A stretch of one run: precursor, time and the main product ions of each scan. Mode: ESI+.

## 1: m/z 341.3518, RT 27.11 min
<peaks>
95.0849 [0.12]
110.0045 [0.06]
128.9533 [1.00]
149.1797 [0.08]
170.9572 [0.06]
173.1298 [0.08]
233.7481 [0.08]
271.2862 [0.08]
282.0799 [0.07]
298.3322 [0.07]
324.9858 [0.97]
325.9846 [0.33]
</peaks>

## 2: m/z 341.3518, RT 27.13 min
<peaks>
136.9009 [0.08]
139.0009 [0.09]
174.1511 [0.09]
179.2313 [0.05]
187.2053 [0.06]
193.0222 [0.04]
209.0596 [0.12]
215.2180 [0.09]
239.2672 [0.05]
253.1637 [0.12]
255.2614 [0.17]
256.1760 [0.05]
259.0734 [0.05]
267.1551 [0.10]
269.2825 [0.26]
273.1955 [0.06]
277.3129 [0.05]
281.0869 [0.13]
282.7186 [0.09]
290.8358 [0.07]
299.1504 [0.15]
300.0551 [0.05]
305.3397 [0.11]
306.1969 [0.09]
313.3564 [0.24]
323.2583 [1.00]
325.1208 [0.47]
326.0749 [0.30]
333.2773 [0.05]
</peaks>

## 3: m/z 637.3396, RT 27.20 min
<peaks>
165.0310 [0.15]
241.0620 [0.08]
297.1246 [0.11]
337.0235 [0.04]
353.1873 [1.00]
393.0860 [0.11]
525.1644 [0.14]
525.2269 [0.20]
581.2159 [0.26]
581.2891 [0.77]
637.3486 [0.79]
</peaks>

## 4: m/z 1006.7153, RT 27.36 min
<peaks>
259.2192 [0.30]
273.2301 [0.36]
277.2450 [0.82]
291.1450 [1.00]
295.2406 [0.59]
333.2932 [0.32]
347.2605 [0.25]
351.2748 [0.71]
379.4392 [0.19]
383.6552 [0.19]
423.3336 [0.20]
499.4301 [0.27]
507.4877 [0.30]
513.4902 [0.19]
515.5185 [0.36]
517.2738 [0.20]
527.4891 [0.21]
533.5031 [0.33]
535.4565 [0.49]
549.5441 [0.35]
583.5220 [0.21]
623.5618 [0.27]
627.4595 [0.42]
641.6254 [0.97]
645.7140 [0.54]
659.6262 [0.63]
715.5241 [0.25]
805.8702 [0.29]
843.4939 [0.30]
847.7720 [0.19]
849.7726 [0.21]
917.9294 [0.24]
921.3256 [0.38]
971.8796 [0.31]
976.9040 [0.31]
989.8075 [0.84]
</peaks>

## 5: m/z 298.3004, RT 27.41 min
<peaks>
261.2880 [0.03]
263.2470 [0.45]
280.2646 [0.08]
281.2699 [1.00]
</peaks>

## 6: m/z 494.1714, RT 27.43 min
<peaks>
183.0046 [0.03]
211.9197 [0.04]
300.2933 [0.05]
322.3710 [0.04]
338.3651 [0.15]
339.3837 [0.04]
340.3972 [0.08]
354.3224 [0.03]
362.3919 [0.03]
419.4560 [0.04]
431.3915 [0.13]
432.3060 [0.07]
434.3098 [0.13]
435.3627 [0.05]
436.9579 [0.04]
438.4545 [0.08]
439.4728 [0.05]
440.3738 [0.06]
445.2766 [0.03]
449.1796 [0.08]
451.3589 [0.05]
452.7069 [0.06]
457.7768 [0.05]
467.4212 [0.04]
475.3812 [0.43]
476.3830 [1.00]
477.4708 [0.13]
479.2734 [0.03]
</peaks>

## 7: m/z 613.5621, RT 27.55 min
<peaks>
161.1004 [0.04]
266.1071 [0.03]
283.2680 [0.07]
318.2985 [0.04]
356.0451 [0.08]
357.1167 [0.12]
358.0311 [0.06]
371.2179 [0.05]
408.1241 [0.05]
419.3419 [0.04]
421.4322 [0.04]
429.3657 [0.04]
444.1553 [0.04]
446.3622 [0.03]
460.4261 [0.03]
466.3200 [0.06]
473.5638 [0.06]
496.4226 [0.03]
508.5327 [0.05]
529.2637 [0.08]
532.4767 [0.06]
537.4525 [0.06]
539.5063 [0.06]
540.2852 [0.04]
552.4383 [0.04]
553.1847 [0.03]
554.0839 [0.04]
555.4965 [0.05]
556.3903 [0.05]
557.5049 [0.06]
569.2098 [0.06]
571.4960 [0.07]
576.0669 [0.10]
595.2058 [0.18]
596.4140 [1.00]
597.5606 [0.21]
</peaks>

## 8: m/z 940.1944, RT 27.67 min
<peaks>
339.9092 [0.08]
538.3585 [0.05]
566.2295 [1.00]
584.1733 [0.43]
853.6317 [0.05]
921.9414 [0.04]
923.0931 [0.16]
</peaks>

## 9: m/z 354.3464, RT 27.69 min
<peaks>
95.9903 [0.04]
102.9978 [0.85]
109.0595 [0.08]
123.0155 [0.05]
137.0930 [0.03]
150.0894 [0.05]
175.1133 [0.55]
182.0521 [0.05]
185.1727 [0.04]
187.9237 [0.04]
239.1083 [0.05]
242.2084 [0.05]
252.2311 [0.09]
261.2594 [0.04]
263.1741 [0.11]
264.2484 [0.08]
267.0450 [0.32]
272.1823 [0.04]
283.2825 [0.14]
284.9960 [0.06]
291.2216 [0.06]
292.1094 [0.06]
294.2865 [0.06]
297.1217 [0.05]
308.3406 [0.04]
309.1704 [0.09]
310.2277 [0.05]
312.2760 [0.09]
315.8470 [0.07]
318.3192 [0.05]
324.6964 [0.12]
326.4040 [0.32]
334.3835 [0.05]
336.3649 [1.00]
337.3587 [0.48]
338.3092 [0.05]
</peaks>

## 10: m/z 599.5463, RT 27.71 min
<peaks>
262.9193 [0.08]
294.1030 [0.09]
295.1358 [0.11]
311.3730 [0.11]
336.4033 [0.07]
354.0358 [0.12]
371.2084 [0.08]
411.1553 [0.08]
421.3442 [0.11]
421.9720 [0.09]
427.4292 [0.15]
429.4057 [0.07]
452.3568 [0.12]
467.2585 [0.08]
477.5831 [0.12]
493.2900 [0.09]
494.4533 [0.08]
501.5442 [0.14]
511.3583 [0.07]
514.2098 [0.18]
517.2548 [0.10]
536.6498 [0.12]
539.1879 [0.29]
540.2370 [0.22]
541.3835 [0.26]
541.9877 [0.17]
544.3946 [0.12]
553.4708 [0.15]
555.4179 [0.15]
556.4168 [0.21]
557.6838 [0.07]
568.9445 [0.17]
571.3758 [0.08]
581.4759 [1.00]
582.4936 [0.87]
591.2400 [0.27]
</peaks>

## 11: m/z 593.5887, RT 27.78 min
<peaks>
280.2885 [0.04]
296.2646 [0.62]
297.2400 [0.90]
298.2757 [1.00]
393.4197 [0.03]
509.1451 [0.04]
510.4294 [0.12]
535.4600 [0.03]
557.5615 [0.03]
575.5416 [0.19]
576.5007 [0.07]
585.0449 [0.13]
</peaks>

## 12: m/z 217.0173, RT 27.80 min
<peaks>
110.9994 [0.13]
115.1107 [0.04]
119.1105 [0.05]
128.9206 [0.06]
130.0417 [0.10]
133.1488 [0.07]
135.0992 [0.09]
147.0919 [0.04]
151.1392 [0.05]
154.9624 [0.67]
156.9896 [0.73]
157.9937 [0.10]
159.0522 [0.03]
161.0630 [0.15]
171.0751 [0.04]
173.0933 [0.96]
189.1519 [0.16]
199.0999 [1.00]
200.0094 [0.11]
</peaks>

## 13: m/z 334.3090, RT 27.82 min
<peaks>
137.0708 [0.05]
170.1681 [0.04]
184.1902 [0.07]
191.2078 [0.03]
196.1287 [0.04]
198.1505 [0.04]
210.2498 [0.04]
212.1362 [0.05]
219.2269 [0.03]
222.1761 [0.03]
224.2314 [0.04]
226.2129 [0.03]
238.1946 [0.07]
250.1615 [0.09]
252.2644 [0.05]
264.2520 [0.04]
278.2977 [0.08]
299.2739 [0.32]
316.3319 [0.06]
317.2964 [1.00]
</peaks>

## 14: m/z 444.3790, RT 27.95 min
<peaks>
192.9810 [0.04]
227.0300 [0.07]
239.1089 [0.18]
262.9195 [0.06]
266.1350 [0.11]
273.2540 [0.13]
288.3602 [0.08]
295.1887 [0.07]
312.3087 [0.13]
323.0175 [0.05]
325.3608 [0.06]
326.2157 [0.08]
331.3885 [0.06]
333.0885 [0.08]
340.2903 [0.09]
341.0588 [0.22]
343.1663 [0.06]
358.7593 [0.24]
359.9768 [0.27]
363.0953 [0.04]
369.9908 [0.14]
373.1698 [0.08]
374.2669 [0.07]
381.2041 [0.20]
384.3309 [0.11]
385.0906 [0.12]
386.3748 [0.13]
387.0280 [0.12]
388.1440 [0.12]
399.2294 [0.20]
408.1410 [0.14]
422.7147 [0.06]
426.3599 [1.00]
427.4496 [0.70]
428.4077 [0.08]
429.1672 [0.74]
</peaks>

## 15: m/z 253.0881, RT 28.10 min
<peaks>
83.1131 [0.03]
123.0991 [0.04]
128.9423 [0.07]
138.1770 [0.04]
139.0842 [0.10]
141.0222 [0.07]
147.1050 [0.04]
151.0292 [0.06]
153.0572 [0.06]
161.0880 [0.05]
168.9862 [0.08]
177.0181 [0.04]
178.2070 [0.03]
179.2270 [0.04]
183.1435 [0.03]
193.0557 [0.20]
194.9876 [0.25]
196.1538 [0.14]
197.2178 [0.04]
207.0222 [0.10]
210.1446 [0.07]
211.0170 [0.32]
217.2235 [0.19]
219.1295 [0.05]
225.2787 [0.08]
235.1981 [1.00]
236.2160 [0.13]
237.2125 [0.10]
</peaks>

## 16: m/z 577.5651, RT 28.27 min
<peaks>
247.2514 [0.03]
265.2681 [0.05]
282.2480 [1.00]
296.2763 [0.96]
517.2825 [0.04]
559.4827 [0.04]
560.5479 [0.06]
568.7183 [0.04]
</peaks>

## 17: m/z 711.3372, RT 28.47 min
<peaks>
369.1833 [0.17]
447.2150 [0.03]
613.5639 [0.04]
627.1758 [0.06]
634.6805 [0.03]
651.6094 [0.07]
653.2899 [1.00]
655.4653 [0.05]
667.0320 [0.06]
676.5247 [0.03]
693.5081 [0.10]
694.1582 [0.05]
701.7536 [0.04]
703.0807 [0.05]
</peaks>

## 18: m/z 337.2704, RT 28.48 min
<peaks>
90.0337 [0.02]
95.0851 [0.03]
283.2295 [0.02]
326.8792 [0.02]
328.3673 [0.02]
337.2711 [1.00]
</peaks>

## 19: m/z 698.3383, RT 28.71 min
<peaks>
311.2903 [0.40]
452.2319 [0.12]
508.2885 [0.26]
586.4026 [0.08]
599.7261 [0.03]
600.6555 [0.06]
640.4371 [0.03]
642.3970 [0.68]
653.3905 [0.57]
680.4292 [0.10]
681.5660 [1.00]
</peaks>

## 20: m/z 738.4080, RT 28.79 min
<peaks>
213.1538 [0.08]
393.3043 [0.04]
532.4689 [0.07]
548.4314 [1.00]
549.4531 [0.21]
640.6161 [0.03]
652.8867 [0.05]
682.6423 [0.03]
693.8170 [0.04]
694.7699 [0.07]
695.6838 [0.06]
720.8002 [0.05]
721.6633 [0.04]
723.5824 [0.03]
</peaks>

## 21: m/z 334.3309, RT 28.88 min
<peaks>
151.1105 [0.03]
170.1916 [0.03]
179.1251 [0.03]
196.0783 [0.04]
198.1413 [0.04]
205.1617 [0.04]
210.1520 [0.03]
221.2212 [0.03]
224.2296 [0.04]
233.2516 [0.04]
236.2072 [0.04]
238.2556 [0.05]
250.2612 [0.03]
252.2450 [0.03]
264.2226 [0.06]
278.2392 [0.05]
299.2433 [0.30]
316.2226 [0.08]
317.2341 [1.00]
</peaks>

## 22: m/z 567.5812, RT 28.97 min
<peaks>
284.2341 [1.00]
507.3503 [0.06]
509.3323 [0.04]
549.5138 [0.13]
550.4772 [0.07]
551.6371 [0.04]
</peaks>

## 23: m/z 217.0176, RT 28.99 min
<peaks>
88.9130 [0.04]
115.0087 [0.10]
129.1071 [0.18]
133.1046 [0.14]
155.0168 [0.92]
157.1374 [0.61]
158.0321 [0.05]
173.1142 [0.88]
175.0832 [0.30]
176.1353 [0.06]
181.9938 [0.09]
199.0978 [1.00]
</peaks>

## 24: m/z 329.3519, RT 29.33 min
<peaks>
95.0193 [0.04]
123.0569 [0.05]
128.1193 [0.05]
136.9635 [0.07]
138.0337 [0.07]
149.0880 [0.10]
165.0693 [0.03]
175.0659 [0.13]
181.1700 [0.04]
191.2140 [0.04]
195.1327 [0.05]
205.2306 [0.06]
207.2077 [0.04]
209.1347 [0.15]
213.1293 [0.04]
227.2499 [0.07]
231.2033 [0.04]
243.9388 [0.05]
245.0031 [0.08]
251.0601 [0.69]
252.9930 [1.00]
254.0023 [0.05]
255.2177 [0.06]
256.2373 [0.04]
271.1185 [0.05]
277.3060 [0.04]
281.2024 [0.04]
284.2654 [0.03]
294.3512 [0.06]
311.2855 [0.54]
312.1829 [0.41]
313.3067 [0.07]
320.8453 [0.06]
321.6989 [0.04]
</peaks>

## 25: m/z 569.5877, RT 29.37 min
<peaks>
128.9523 [0.04]
164.9209 [0.04]
284.2942 [0.56]
285.2977 [1.00]
286.3010 [0.49]
</peaks>

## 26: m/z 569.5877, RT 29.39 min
<peaks>
284.2534 [0.57]
285.2477 [1.00]
286.2401 [0.54]
</peaks>

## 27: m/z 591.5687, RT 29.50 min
<peaks>
184.0282 [0.03]
284.3029 [0.06]
306.2991 [0.59]
307.3009 [1.00]
308.3105 [0.62]
309.2200 [0.05]
506.3262 [0.05]
507.2171 [0.08]
531.3058 [0.07]
534.1989 [0.04]
546.6281 [0.04]
547.3703 [0.06]
555.6092 [0.03]
573.4369 [0.19]
574.4309 [0.28]
582.9388 [0.08]
</peaks>

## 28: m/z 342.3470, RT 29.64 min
<peaks>
98.1148 [0.04]
139.0367 [0.04]
211.0158 [0.04]
258.0598 [0.03]
267.2783 [0.07]
268.3096 [0.07]
270.3407 [0.05]
276.1512 [0.04]
283.2288 [0.07]
284.1257 [0.04]
300.3087 [0.23]
307.2917 [0.04]
324.2715 [1.00]
325.2514 [0.34]
327.0486 [0.06]
</peaks>

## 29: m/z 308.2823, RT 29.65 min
<peaks>
109.0998 [0.02]
112.9239 [0.02]
135.9627 [0.02]
164.9199 [0.02]
195.7684 [0.02]
273.2568 [0.06]
291.2681 [0.11]
291.3312 [0.02]
308.2805 [1.00]
</peaks>

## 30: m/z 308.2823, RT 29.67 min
<peaks>
128.1684 [0.02]
147.1011 [0.01]
149.1059 [0.01]
153.1244 [0.02]
156.1528 [0.01]
170.1907 [0.02]
184.1335 [0.01]
193.1933 [0.03]
195.1009 [0.02]
212.2621 [0.02]
224.0123 [0.01]
247.2505 [0.02]
248.2398 [0.01]
249.1052 [0.02]
250.2408 [0.02]
251.2196 [0.01]
252.2881 [0.01]
262.1835 [0.02]
267.0454 [0.01]
291.3277 [0.33]
292.2207 [0.02]
293.0390 [0.01]
308.2841 [1.00]
</peaks>

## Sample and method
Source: Homo sapiens
Instrument: LTQ Orbitrap Velos
Preparation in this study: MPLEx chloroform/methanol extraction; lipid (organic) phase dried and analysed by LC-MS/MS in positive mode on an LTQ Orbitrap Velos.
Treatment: MERS-CoV expressing RFP infection
Method: lipidomics, positive mode
Material: Calu-3 2B4 cells
Time: 3 hours
Dataset: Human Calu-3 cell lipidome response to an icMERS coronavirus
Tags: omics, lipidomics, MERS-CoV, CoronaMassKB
